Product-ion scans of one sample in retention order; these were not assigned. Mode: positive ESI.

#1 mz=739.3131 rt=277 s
m/z | intensidade
---: | ---:
157.1007 | 6.4
231.1412 | 7.6
401.2268 | 5.9
508.2585 | 6.4
541.2188 | 6.1
735.3715 | 5.8
736.3761 | 9.0
736.4373 | 5.6
737.3411 | 6.4
739.3141 | 100.0

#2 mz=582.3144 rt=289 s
m/z | intensidade
---: | ---:
135.0793 | 9.9
161.0594 | 4.9
178.0976 | 5.6
273.1454 | 5.3
274.1429 | 5.2
289.1827 | 5.4
293.2105 | 5.1
306.1492 | 5.4
313.1803 | 6.7
582.3138 | 100.0

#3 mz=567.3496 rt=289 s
m/z | intensidade
---: | ---:
109.0989 | 13.4
172.1288 | 14.3
200.1274 | 48.2
201.1319 | 15.3
211.0940 | 37.5
223.1373 | 14.3
333.2014 | 13.6
353.1551 | 64.9
361.2105 | 17.4
567.3505 | 100.0

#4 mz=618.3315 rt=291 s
m/z | intensidade
---: | ---:
162.1266 | 10.9
167.0942 | 12.8
196.1322 | 19.8
206.1178 | 100.0
207.1206 | 16.1
224.1294 | 8.4
226.0999 | 12.2
333.2011 | 14.2
333.9501 | 6.8
618.3322 | 26.5

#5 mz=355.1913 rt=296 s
m/z | intensidade
---: | ---:
105.0689 | 13.8
106.0744 | 10.7
119.0843 | 10.0
129.0678 | 12.9
134.1024 | 13.2
152.0537 | 17.8
181.0903 | 11.1
325.1783 | 24.3
328.2099 | 11.2
355.1921 | 100.0

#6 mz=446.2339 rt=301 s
m/z | intensidade
---: | ---:
107.0875 | 4.5
128.0620 | 4.2
133.1028 | 7.3
153.0540 | 4.6
207.1172 | 4.2
259.1326 | 4.3
390.2224 | 4.3
444.1831 | 4.0
446.2333 | 100.0

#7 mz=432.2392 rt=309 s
m/z | intensidade
---: | ---:
149.0826 | 13.2
164.1071 | 100.0
165.1127 | 11.9
184.9598 | 13.0
186.9584 | 8.4
274.1429 | 22.7
275.1477 | 9.7
313.2112 | 7.9
404.2427 | 26.0
432.2362 | 15.7

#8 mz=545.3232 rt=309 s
m/z | intensidade
---: | ---:
164.1078 | 100.0
165.1113 | 24.1
214.1420 | 10.9
254.0998 | 15.7
274.1435 | 29.3
315.1945 | 13.4
404.2435 | 17.8
432.2378 | 37.7
433.2386 | 16.3
545.3235 | 83.7

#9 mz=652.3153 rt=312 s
m/z | intensidade
---: | ---:
152.0688 | 20.9
162.1269 | 16.7
167.0944 | 12.0
206.1171 | 100.0
207.1185 | 13.7
336.2508 | 81.8
337.1006 | 10.9
337.2554 | 25.7
341.2063 | 20.8
652.3206 | 11.8

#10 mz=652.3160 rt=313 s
m/z | intensidade
---: | ---:
152.0701 | 12.1
162.1260 | 16.6
180.0959 | 8.6
206.1174 | 100.0
207.1190 | 16.6
209.0680 | 8.9
226.0982 | 11.4
336.2503 | 72.9
337.1044 | 12.5
337.2536 | 20.7

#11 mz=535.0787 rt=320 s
m/z | intensidade
---: | ---:
124.0763 | 7.2
227.1421 | 3.9
279.1932 | 100.0
280.1973 | 19.5
281.1945 | 3.6
301.1729 | 4.5
532.2950 | 3.6
533.0770 | 9.2
535.0765 | 15.8

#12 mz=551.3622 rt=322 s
m/z | intensidade
---: | ---:
263.1312 | 24.7
275.2004 | 11.4
281.1427 | 33.9
295.1590 | 19.1
296.2587 | 12.2
299.1525 | 15.3
313.1689 | 51.9
314.1704 | 8.4
331.1791 | 18.8
551.3620 | 100.0

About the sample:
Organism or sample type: Cyanobacteria
Mass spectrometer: maXis
Study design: A library of fractions from cyanobacterial collections was profiled by LC-MS/MS for natural product discovery on plates 32, 33 and 34. Runs are fractions of different collections plus solvent blanks; no experimental groups are compared.
Study: Cyanobacteria Plate 32 33 34
Keywords: cyanobacterial extracts
